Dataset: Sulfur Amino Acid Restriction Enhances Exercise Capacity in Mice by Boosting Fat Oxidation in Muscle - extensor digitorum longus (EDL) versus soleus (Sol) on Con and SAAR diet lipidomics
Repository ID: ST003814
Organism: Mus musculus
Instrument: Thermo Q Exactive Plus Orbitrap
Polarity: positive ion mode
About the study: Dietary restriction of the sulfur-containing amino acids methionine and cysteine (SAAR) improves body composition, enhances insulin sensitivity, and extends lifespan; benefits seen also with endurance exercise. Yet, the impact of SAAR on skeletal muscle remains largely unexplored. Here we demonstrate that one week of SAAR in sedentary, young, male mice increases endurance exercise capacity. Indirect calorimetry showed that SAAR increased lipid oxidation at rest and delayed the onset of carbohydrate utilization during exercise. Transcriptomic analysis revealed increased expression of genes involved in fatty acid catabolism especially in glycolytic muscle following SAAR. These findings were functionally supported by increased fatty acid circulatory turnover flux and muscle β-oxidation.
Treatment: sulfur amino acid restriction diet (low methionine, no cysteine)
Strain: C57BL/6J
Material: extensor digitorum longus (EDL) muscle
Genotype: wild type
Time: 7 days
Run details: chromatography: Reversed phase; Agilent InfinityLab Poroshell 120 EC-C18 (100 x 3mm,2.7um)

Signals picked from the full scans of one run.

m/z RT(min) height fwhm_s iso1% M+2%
833.758 20.21 6.6e5 13 83 -
700.622 20.21 4.5e5 7 - -
832.775 20.21 4.5e5 10 - -
852.592 20.21 3.8e5 7 - -
978.869 20.21 2.7e5 6 - -
855.739 20.24 1.3e6 10 71 -
849.995 20.24 1.2e6 10 58 -
964.851 20.24 7.5e5 10 54 -
950.870 20.24 7.4e5 13 66 -
851.568 20.24 6.8e5 11 54 -
911.870 20.24 4.5e5 8 - -
714.618 20.26 7.1e5 8 37 -
665.578 20.28 2.9e5 21 - -
875.970 20.31 1.1e6 8 - -
990.868 20.31 4.1e5 10 77 -
948.858 20.33 1.7e6 14 73 -
941.827 20.33 1.4e6 13 67 -
881.755 20.33 1.3e6 14 59 -
976.888 20.33 7.5e5 8 72 30
859.774 20.33 6.2e5 11 - -
669.629 20.33 3.7e5 7 27 -
742.670 20.35 2.1e6 10 59 14
877.626 20.35 1.1e6 11 58 -
976.831 20.38 1.4e6 24 60 -
690.617 20.40 1.9e6 11 50 15
904.684 20.40 6.7e5 11 32 -
702.649 20.40 4.7e5 15 - -
788.752 20.40 4.6e5 8 - -
886.794 20.40 4.6e5 8 - -
996.894 20.40 3.0e5 6 - -
974.873 20.42 1.3e6 15 83 -
943.843 20.42 1.1e6 11 - -
575.503 20.42 5.9e5 13 40 -
806.758 20.42 3.8e5 8 61 -
640.602 20.42 2.7e5 7 - -
967.842 20.45 1.1e6 11 69 23
901.945 20.45 7.8e5 11 - -
880.776 20.45 6.1e5 11 64 -
601.519 20.47 8.5e5 13 48 -
885.789 20.47 5.9e5 13 - -
923.746 20.47 4.8e5 8 60 -
763.809 20.47 3.0e5 29 - -
907.770 20.49 1.8e6 15 61 -
906.790 20.49 1.0e6 11 64 -
808.774 20.49 8.3e5 10 66 -
998.910 20.49 8.0e5 15 41 -
901.963 20.49 5.9e5 8 - -
563.612 20.49 5.6e5 15 52 -
580.639 20.51 9.7e5 13 34 -
938.816 20.51 4.3e5 15 - -
629.549 20.51 3.1e5 10 - -
956.861 20.54 2.2e6 15 68 -
882.791 20.54 1.7e6 13 68 -
832.775 20.54 1.1e6 10 50 -
791.704 20.54 9.2e5 10 73 21
949.646 20.54 2.7e5 11 - -
933.787 20.56 9.2e5 11 68 21
940.831 20.56 5.2e5 22 - -
964.832 20.56 5.1e5 8 69 -
895.773 20.58 3.0e5 8 - -
834.791 20.61 1.8e6 11 57 19
858.790 20.61 8.9e5 10 61 -
884.805 20.61 7.8e5 11 65 -
934.821 20.61 5.6e5 11 68 -
762.639 20.61 2.7e5 10 - -
577.628 20.63 1.2e6 15 44 -
857.756 20.63 8.0e5 7 63 -
908.862 20.65 1.9e6 8 67 24
910.817 20.65 7.7e5 17 67 -
551.503 20.65 7.4e5 11 42 -
924.858 20.65 4.1e5 7 58 -
895.852 20.65 2.9e5 8 - -
860.807 20.68 1.8e6 11 61 18
579.534 20.68 1.4e6 13 45 -
692.634 20.68 4.4e5 10 44 -
883.771 20.70 1.6e6 11 54 16
934.842 20.70 4.1e5 6 59 -
942.848 20.72 1.4e6 15 78 -
577.519 20.72 1.0e6 13 42 -
950.874 20.72 6.4e5 10 64 33
877.984 20.72 2.7e5 10 - -
758.569 20.75 1.2e6 6 49 -
782.570 20.75 1.1e6 6 - -
760.585 20.75 9.7e5 7 - -
834.601 20.75 8.1e5 6 - -
605.550 20.77 1.5e6 13 40 -
978.848 20.77 1.4e6 13 74 -
976.889 20.77 5.2e5 11 62 -
886.821 20.77 4.7e5 14 - -
603.534 20.79 6.1e5 13 46 -
903.963 20.79 3.3e5 8 - -
909.787 20.82 1.7e6 14 62 21
969.861 20.82 2.8e5 14 - -
666.599 20.82 2.7e5 18 - -
961.864 20.82 2.7e5 8 - -
808.775 20.84 8.7e5 11 58 -
